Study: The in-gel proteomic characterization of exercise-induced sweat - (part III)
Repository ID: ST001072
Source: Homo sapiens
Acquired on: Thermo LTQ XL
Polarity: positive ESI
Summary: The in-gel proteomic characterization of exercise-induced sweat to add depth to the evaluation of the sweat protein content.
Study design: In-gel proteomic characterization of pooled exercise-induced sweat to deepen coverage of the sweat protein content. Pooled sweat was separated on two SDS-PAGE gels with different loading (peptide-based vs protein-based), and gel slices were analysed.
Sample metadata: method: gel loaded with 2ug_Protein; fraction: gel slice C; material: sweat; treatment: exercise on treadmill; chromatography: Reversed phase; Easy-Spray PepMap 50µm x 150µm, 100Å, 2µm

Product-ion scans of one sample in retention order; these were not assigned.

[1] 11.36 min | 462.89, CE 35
463.12 21
445.94 66
445.09 56
444.25 23
439.70 5
432.32 3
426.09 2
421.89 11
420.99 11
405.70 6
405.05 2
399.92 3
368.97 100
367.30 5
349.02 17
348.08 5
346.91 4
331.30 3
327.18 7
193.03 6
176.94 4
158.99 6

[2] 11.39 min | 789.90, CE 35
789.72 62
772.44 100
771.55 58
761.88 11
748.95 22
746.94 19
736.38 34
718.94 12
717.96 17
713.47 15
696.18 35
695.13 29
681.06 14
675.62 80
654.99 15
654.07 17
653.16 28
651.33 27
635.91 30
620.97 14
532.51 22
526.41 23

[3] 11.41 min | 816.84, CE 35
798.97 9
798.14 5
790.55 4
758.71 5
740.75 19
739.82 7
723.36 6
722.75 100
721.08 5
719.76 5
702.91 30
702.17 19
685.04 5
681.01 16
680.15 5
659.05 6
646.74 10
628.74 10
586.73 6
524.78 7
430.93 7
429.12 6

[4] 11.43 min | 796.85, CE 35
796.65 1
779.66 3
778.86 23
777.97 4
762.50 1
751.86 3
716.25 1
703.40 2
702.80 9
700.52 6
682.84 19
681.64 4
660.96 100
660.36 39
650.00 1
609.07 3
574.69 1
563.09 1
550.25 2
525.44 1
524.84 25
294.92 34

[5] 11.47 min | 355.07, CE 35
338.97 4
284.92 14
269.03 1
266.97 100

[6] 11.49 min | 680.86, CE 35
663.88 2
663.03 9
662.38 3
659.70 3
654.25 1
603.52 1
602.11 1
586.82 100
584.88 3
566.90 6
565.83 4
550.98 2
544.98 6
544.32 2
527.39 1
492.99 5
430.96 2
398.81 1
336.92 1

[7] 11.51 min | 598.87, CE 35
590.33 4
581.83 69
580.86 100
579.86 34
565.33 5
562.35 5
557.94 4
551.58 4
522.45 14
520.21 5
505.14 20
502.41 5
485.07 35
484.44 6
483.84 35
482.77 6
466.93 20
463.05 10
462.35 5
422.32 8
332.91 23
310.21 4

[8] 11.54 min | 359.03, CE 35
358.65 6
344.66 3
342.95 3
342.12 2
341.08 100
330.30 1
326.90 9
315.14 1
287.87 5
287.02 2
282.81 2
271.07 11
270.02 32
269.05 21
268.32 5
267.48 3
264.99 4
245.24 1

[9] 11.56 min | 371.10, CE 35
355.05 100
352.92 4
283.07 3
282.05 3
276.89 2
258.89 2
146.86 1
129.02 2

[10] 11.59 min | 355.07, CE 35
339.10 4
284.86 14
268.98 1
267.04 100

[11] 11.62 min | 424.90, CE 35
424.69 2
407.00 15
405.93 6
382.65 1
348.71 1
331.05 23
330.29 5
311.00 1
158.92 100

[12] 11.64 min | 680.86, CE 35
662.89 9
661.93 4
660.01 2
639.11 1
604.84 2
603.67 2
586.94 100
586.23 9
584.90 2
584.09 2
567.02 6
565.96 3
544.98 14
492.86 5
431.07 3
398.86 2
337.05 3

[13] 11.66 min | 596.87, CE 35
586.46 8
581.78 88
580.97 100
580.17 32
563.24 6
562.26 4
552.88 5
522.79 7
520.06 6
505.15 24
504.46 17
502.99 14
485.03 43
484.10 29
483.47 9
478.66 5
463.04 9
438.08 5
432.68 7
348.91 5
338.98 7
333.09 12

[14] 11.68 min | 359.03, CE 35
343.21 3
342.39 3
341.01 100
327.00 10
288.95 2
287.94 2
287.10 3
285.70 1
271.08 11
270.03 30
269.04 17
267.98 13
267.03 2
264.90 3
245.01 1

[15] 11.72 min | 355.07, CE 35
339.10 4
336.81 1
284.78 14
269.00 1
267.06 100

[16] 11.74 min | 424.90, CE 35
425.08 2
406.84 16
405.88 8
383.82 2
348.53 3
330.97 30
310.73 4
158.95 100

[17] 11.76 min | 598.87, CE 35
599.20 56
581.90 89
580.88 86
580.01 43
569.46 7
562.89 4
526.66 5
522.77 7
518.01 4
504.84 100
502.69 6
501.87 7
500.91 4
484.94 40
483.90 39
463.40 11
462.62 27
461.73 7
441.74 4
412.75 3
404.19 6
332.83 25

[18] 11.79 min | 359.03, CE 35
358.87 2
344.96 2
343.32 1
342.40 5
341.01 100
339.10 1
327.05 6
289.07 3
287.93 4
286.91 2
272.11 1
271.14 7
270.00 34
269.03 22
268.29 9
267.54 3
265.00 5

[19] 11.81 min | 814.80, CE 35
798.95 30
797.95 10
769.15 3
742.35 4
741.22 9
740.47 32
722.88 100
721.88 24
720.75 8
719.89 9
702.85 33
701.89 24
680.88 46
680.08 20
646.81 4
630.80 4
628.91 11
544.74 29
525.25 5
430.91 5
430.12 8
428.98 8

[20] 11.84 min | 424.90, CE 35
424.87 1
407.85 2
406.89 12
405.84 6
383.89 1
349.00 3
348.29 2
330.90 31
330.29 6
310.96 3
158.98 100

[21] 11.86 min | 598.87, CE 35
598.48 21
581.84 26
580.94 100
580.25 24
579.26 6
574.85 2
555.33 3
540.32 2
521.61 2
505.96 6
504.89 39
504.07 6
502.20 4
485.97 3
484.82 30
483.65 32
467.15 11
465.13 3
463.16 5
462.29 6
448.00 2
333.09 11

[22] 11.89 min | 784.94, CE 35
784.80 17
767.84 16
767.14 41
766.41 71
761.37 4
752.76 4
748.85 8
725.92 7
708.60 29
690.86 70
688.72 3
688.05 12
677.72 6
671.01 100
669.87 24
653.86 9
651.17 7
648.85 15
647.15 4
596.87 25
509.02 4
486.94 6

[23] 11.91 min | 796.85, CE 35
796.96 1
779.77 3
778.91 20
778.28 2
760.92 2
702.99 6
702.22 5
700.79 3
700.07 1
682.79 34
664.63 2
660.84 100
659.79 6
545.99 1
524.89 17
294.97 27

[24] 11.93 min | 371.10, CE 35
355.16 100
352.94 7
283.03 3
282.11 4
281.13 1
276.81 4
259.22 1
258.61 1
146.91 2
128.95 2

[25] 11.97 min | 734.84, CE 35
734.83 57
717.80 1
716.91 100
716.25 33
698.11 6
662.00 2
658.83 1
640.90 11
640.25 4
638.45 7
620.82 17
619.89 6
604.05 2
602.17 2
599.14 11
598.45 5
575.24 1
561.12 2
469.12 2
428.88 3
425.03 2
333.00 58

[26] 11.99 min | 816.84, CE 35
816.48 8
799.51 8
798.54 44
769.90 5
740.45 31
722.87 100
722.12 33
720.79 11
719.86 8
718.57 5
702.88 53
701.88 26
698.81 6
690.91 5
680.86 54
679.98 9
646.70 5
629.01 8
586.84 5
544.73 12
430.88 20
429.23 6

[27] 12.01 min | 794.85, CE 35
779.72 3
778.86 20
777.99 2
777.05 2
760.74 2
724.75 1
702.88 6
701.85 2
700.37 3
684.97 1
682.91 22
682.16 3
664.88 1
660.74 100
611.03 1
524.89 19
294.97 16

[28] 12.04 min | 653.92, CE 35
653.80 10
648.28 6
636.70 100
635.85 81
634.92 41
630.44 12
613.23 15
578.10 6
577.09 21
575.88 11
559.78 55
558.81 55
556.84 14
540.01 66
539.30 42
538.66 21
535.37 10
522.21 8
518.16 28
517.08 11
516.33 7
324.99 7

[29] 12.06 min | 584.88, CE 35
569.85 8
568.89 36
568.17 12
566.93 2
550.86 1
544.99 1
523.06 1
510.79 2
509.99 1
492.93 100
492.21 14
490.66 2
473.00 15
472.04 5
454.89 4
450.77 8
399.01 2
336.97 2
314.96 1
304.99 1
297.26 2
242.91 2

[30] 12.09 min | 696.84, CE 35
678.94 4
678.24 1
602.86 6
582.95 4
582.13 1
560.93 100

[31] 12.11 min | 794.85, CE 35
779.81 2
778.88 17
777.80 2
760.82 4
760.22 2
742.53 1
702.98 7
702.37 5
700.77 7
683.01 35
682.37 4
664.75 2
660.87 100
660.20 20
642.67 2
525.01 24
294.97 27

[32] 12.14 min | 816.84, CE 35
816.85 4
799.77 5
798.71 55
797.87 4
740.89 23
740.27 14
722.99 100
722.22 35
720.75 15
718.44 4
702.85 95
701.85 18
700.85 11
680.85 82
679.76 16
628.72 5
544.99 25
543.90 4
525.26 4
431.02 11
430.29 8
428.98 32

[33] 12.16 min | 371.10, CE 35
355.10 100
354.02 3
352.91 10
283.06 2
282.07 2
281.19 1
276.95 4
258.75 2
240.65 1
147.02 2
129.02 2

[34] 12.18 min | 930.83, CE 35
913.75 6
912.62 55
911.74 26
894.21 7
888.72 8
872.98 12
855.63 24
854.69 20
836.83 49
835.76 5
834.66 8
833.62 7
816.62 100
815.06 7
794.98 30
794.06 19
771.80 14
762.43 5
742.95 11
740.85 9
589.99 7
545.13 12

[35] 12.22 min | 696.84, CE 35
696.72 1
678.82 5
678.00 1
602.72 6
583.02 3
582.04 2
560.91 100

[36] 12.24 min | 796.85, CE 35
796.68 3
779.62 3
778.69 23
760.78 4
720.24 1
702.74 13
700.64 6
682.98 39
682.32 12
680.97 1
664.93 3
660.81 100
660.12 16
623.75 1
524.87 24
294.90 20

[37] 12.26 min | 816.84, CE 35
816.77 18
798.83 58
798.11 20
780.73 5
759.60 4
741.02 18
740.31 22
722.90 100
722.26 35
720.73 27
702.91 79
702.21 9
701.56 34
698.97 6
685.10 4
680.97 59
680.13 22
628.87 5
545.16 25
544.56 12
430.98 35
429.01 25

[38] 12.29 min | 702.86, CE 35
702.89 9
685.92 8
684.77 100
684.08 5
682.93 2
666.78 9
642.36 2
626.97 2
626.02 4
608.82 43
606.49 5
590.94 3
588.92 68
588.08 6
567.95 2
566.99 20
566.22 12
536.69 2
535.09 2
430.94 46
337.24 3
294.85 50

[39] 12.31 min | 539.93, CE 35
540.32 10
531.48 2
523.38 3
522.71 100
521.70 27
519.92 3
498.97 1
495.66 1
494.75 1
463.68 2
462.12 1
454.78 1
445.99 14
445.11 10
443.83 1
443.12 2
441.00 2
428.79 2
426.77 2
425.74 4
424.95 3
403.80 4

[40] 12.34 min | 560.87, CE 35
560.48 17
559.08 8
544.71 3
543.96 11
542.82 100
541.76 54
525.13 5
522.91 3
519.95 6
519.23 3
515.02 3
466.91 87
466.21 20
464.78 10
463.75 3
451.02 3
446.91 23
445.93 5
428.76 3
424.91 89
339.09 3
158.88 35

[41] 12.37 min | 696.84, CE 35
678.86 4
602.76 4
582.89 3
582.11 1
560.87 100

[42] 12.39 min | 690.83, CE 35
690.94 2
673.82 1
672.87 20
672.11 9
671.27 3
646.71 2
630.92 1
619.18 2
614.62 16
613.93 6
598.99 1
596.84 100
593.74 4
577.12 17
576.13 15
574.88 3
572.38 7
557.95 1
554.94 20
553.82 5
502.91 6
424.84 4

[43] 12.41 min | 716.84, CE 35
716.51 4
699.62 3
698.84 33
697.91 11
696.87 2
674.75 5
640.98 4
640.30 20
639.10 5
622.84 100
621.85 4
620.73 6
619.86 4
602.92 24
601.98 13
600.95 3
581.25 2
580.65 14
579.80 5
546.26 2
528.93 7
340.91 2

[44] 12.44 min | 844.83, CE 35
829.87 7
828.79 48
827.72 21
823.31 5
810.94 7
770.32 18
752.80 93
751.90 32
750.67 26
749.74 8
732.81 100
731.82 59
730.86 4
710.88 33
709.81 15
657.96 5
596.84 6
574.95 9
574.04 6
564.96 4
560.86 5
428.90 7

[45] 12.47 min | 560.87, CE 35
560.69 33
543.74 11
542.84 77
542.17 40
541.26 10
524.65 12
523.37 7
519.68 11
492.61 5
484.99 6
484.38 3
466.82 100
466.00 22
464.84 9
463.96 4
446.82 38
445.65 14
440.77 3
433.06 3
424.91 91
415.52 4
159.03 41

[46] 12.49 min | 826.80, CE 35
826.78 1
814.74 1
809.88 1
808.83 9
807.98 6
732.84 25
730.91 2
712.89 10
712.05 5
708.64 5
707.80 6
695.82 2
694.40 1
690.76 100
689.68 12
596.93 1
560.82 5
544.95 4

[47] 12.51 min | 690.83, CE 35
690.90 3
673.75 1
672.79 13
672.02 9
670.94 3
649.51 2
630.43 1
614.48 7
613.24 1
596.83 100
594.85 1
576.79 8
575.89 7
575.11 1
572.43 5
571.78 7
555.03 20
554.20 2
502.81 2

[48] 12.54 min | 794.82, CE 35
779.86 3
778.60 46
760.95 5
723.72 1
721.00 3
720.20 2
702.93 25
700.66 10
682.76 68
664.73 10
661.05 100
660.41 48
630.93 3
610.80 1
607.95 1
584.76 2
568.98 1
524.98 33
524.35 3
482.78 2
431.01 1
294.94 25

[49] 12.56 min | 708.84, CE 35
708.88 15
691.91 10
690.90 61
690.13 31
673.01 40
662.40 4
632.74 12
614.87 100
613.87 23
612.84 30
611.74 6
595.00 48
594.03 57
593.08 11
590.58 4
576.83 5
572.99 85
572.38 30
571.25 6
520.83 8
458.93 7
424.84 11

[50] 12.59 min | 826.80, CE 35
808.75 7
807.76 3
750.03 1
732.83 15
731.91 3
730.98 1
730.32 2
717.18 1
712.83 12
711.67 7
708.64 3
707.84 7
693.95 1
690.84 100
689.85 11
561.16 2
554.72 1
545.00 5

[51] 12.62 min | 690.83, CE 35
690.60 6
673.91 1
672.89 22
671.87 9
668.17 2
654.94 2
654.01 1
644.65 2
631.89 1
614.72 17
596.96 100
596.26 12
594.86 4
577.03 19
575.82 13
572.76 4
572.06 4
555.01 29
554.28 4
502.98 3
460.92 2
409.06 2

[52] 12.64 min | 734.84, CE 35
734.78 74
717.84 6
716.79 100
716.17 20
699.25 2
698.53 1
691.13 1
677.07 4
658.59 3
640.84 17
638.92 3
637.60 2
620.88 21
619.89 7
598.72 24
585.09 2
561.06 3
546.82 3
462.94 1
424.98 3
332.98 52
239.05 3

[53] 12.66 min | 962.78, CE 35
944.87 2
944.24 3
868.72 4
848.82 4
826.75 100
690.91 2
560.93 2

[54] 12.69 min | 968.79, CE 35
968.56 2
950.65 22
909.89 2
874.85 8
874.15 6
871.58 3
854.73 25
853.90 5
836.37 2
832.91 100
832.14 32
830.53 1
780.88 3
696.87 47
696.18 9
562.00 3
561.00 93
560.37 13
554.95 2
542.30 2
431.15 2
394.15 1

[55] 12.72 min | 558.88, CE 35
549.93 4
543.82 13
542.84 91
541.98 40
530.09 3
520.85 3
520.07 3
514.62 5
484.94 3
484.28 4
483.05 3
469.16 3
466.88 98
466.20 30
464.89 6
447.05 41
446.32 17
432.39 4
424.77 100
389.55 5
302.96 3
159.02 28

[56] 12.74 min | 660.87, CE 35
660.69 8
643.69 7
642.81 52
641.96 27
624.91 7
624.07 10
622.88 4
584.40 6
566.90 58
565.81 11
564.88 19
563.99 13
549.09 3
546.81 100
546.11 23
545.07 12
542.16 3
528.99 29
528.19 7
524.98 34
523.85 13
473.02 7

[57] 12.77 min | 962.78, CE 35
868.76 5
848.68 4
847.73 2
826.77 100
690.69 3
560.98 3

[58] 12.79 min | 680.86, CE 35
680.69 6
671.45 2
663.69 2
662.86 27
662.20 9
659.46 5
644.74 3
643.99 2
637.00 2
605.06 2
604.15 7
586.81 100
584.62 4
566.91 25
566.19 13
562.75 2
544.99 72
544.25 5
492.84 7
430.92 2
336.82 2
278.88 2

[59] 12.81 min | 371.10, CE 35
355.05 100
352.89 10
283.05 3
282.18 2
281.08 1
276.95 3
266.96 1
259.03 2
240.74 1
146.96 3
129.05 2

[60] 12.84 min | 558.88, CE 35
543.71 8
542.91 100
541.94 29
539.84 2
537.25 2
524.86 5
522.90 3
519.84 5
519.17 3
517.07 7
484.09 9
466.96 95
466.01 25
463.97 4
448.71 4
446.96 30
445.85 8
433.45 2
424.96 79
423.96 12
387.63 2
158.93 33

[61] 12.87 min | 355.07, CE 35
339.08 4
336.81 2
284.89 13
269.06 1
266.97 100

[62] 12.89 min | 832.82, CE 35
832.62 2
815.00 3
814.33 4
739.02 19
738.40 8
718.81 9
717.81 3
696.77 100
696.14 11
560.98 17
430.99 9
424.88 13

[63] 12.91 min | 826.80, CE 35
826.59 1
808.75 12
807.90 6
790.64 1
750.69 3
732.89 19
732.24 3
731.07 1
712.84 10
711.73 6
708.68 5
707.88 10
690.80 100
689.77 16
596.97 1
560.98 5
544.89 6
